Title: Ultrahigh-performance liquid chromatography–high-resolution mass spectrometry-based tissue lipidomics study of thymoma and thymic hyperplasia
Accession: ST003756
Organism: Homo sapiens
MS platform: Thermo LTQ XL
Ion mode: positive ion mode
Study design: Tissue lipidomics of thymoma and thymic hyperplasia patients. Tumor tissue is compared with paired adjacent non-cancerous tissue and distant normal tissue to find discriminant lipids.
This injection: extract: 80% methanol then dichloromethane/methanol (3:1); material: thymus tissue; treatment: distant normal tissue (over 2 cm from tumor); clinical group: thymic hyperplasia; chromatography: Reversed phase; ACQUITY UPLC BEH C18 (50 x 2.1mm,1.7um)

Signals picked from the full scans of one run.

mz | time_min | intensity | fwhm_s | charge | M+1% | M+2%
384.346 | 0.46 | 3.4e4 | 12 | - | - | -
1198.645 | 0.46 | 1.0e4 | 4 | - | - | -
959.317 | 0.46 | 5.6e3 | 3 | - | - | -
488.393 | 0.46 | 4.0e3 | 5 | - | - | -
203.138 | 0.51 | 9.5e3 | 4 | - | - | -
432.278 | 0.52 | 6.9e4 | 5 | 1 | 19 | -
476.303 | 0.52 | 5.3e4 | 7 | 1 | 20 | -
520.329 | 0.52 | 3.2e4 | 6 | - | - | -
106.085 | 0.52 | 3.1e4 | 5 | - | - | -
430.917 | 0.52 | 2.7e4 | 5 | - | - | -
393.212 | 0.52 | 2.7e4 | 5 | - | - | -
194.138 | 0.52 | 2.5e4 | 6 | - | - | -
481.259 | 0.52 | 2.4e4 | 5 | - | - | -
120.101 | 0.52 | 2.4e4 | 7 | - | - | -
564.355 | 0.52 | 2.1e4 | 6 | - | - | -
476.310 | 0.52 | 2.0e4 | 5 | - | - | -
358.199 | 0.52 | 1.9e4 | 7 | - | - | -
437.239 | 0.52 | 1.7e4 | 4 | - | - | -
229.154 | 0.52 | 1.5e4 | 6 | - | - | -
202.179 | 0.52 | 1.4e4 | 7 | - | - | -
247.143 | 0.52 | 1.4e4 | 4 | - | - | -
525.285 | 0.52 | 1.4e4 | 5 | - | - | -
541.259 | 0.52 | 1.3e4 | 4 | - | - | -
241.154 | 0.52 | 9.2e3 | 5 | - | - | -
608.381 | 0.52 | 9.0e3 | 6 | - | - | -
129.101 | 0.52 | 7.9e3 | 5 | - | - | -
365.156 | 0.54 | 7.1e4 | 5 | - | - | -
294.938 | 0.54 | 6.3e4 | 5 | - | - | -
446.885 | 0.54 | 5.1e4 | 4 | - | - | -
393.207 | 0.54 | 5.1e4 | 5 | - | - | -
430.911 | 0.54 | 4.6e4 | 5 | - | - | -
172.094 | 0.54 | 4.4e4 | 4 | - | - | -
437.233 | 0.54 | 3.6e4 | 5 | - | - | -
173.078 | 0.54 | 3.5e4 | 4 | - | - | -
148.003 | 0.54 | 3.1e4 | 5 | - | - | -
144.101 | 0.54 | 3.0e4 | 8 | - | - | -
453.213 | 0.54 | 2.4e4 | 5 | - | - | -
146.117 | 0.54 | 2.4e4 | 7 | - | - | -
169.985 | 0.54 | 2.2e4 | 5 | - | - | -
232.154 | 0.54 | 2.0e4 | 6 | - | - | -
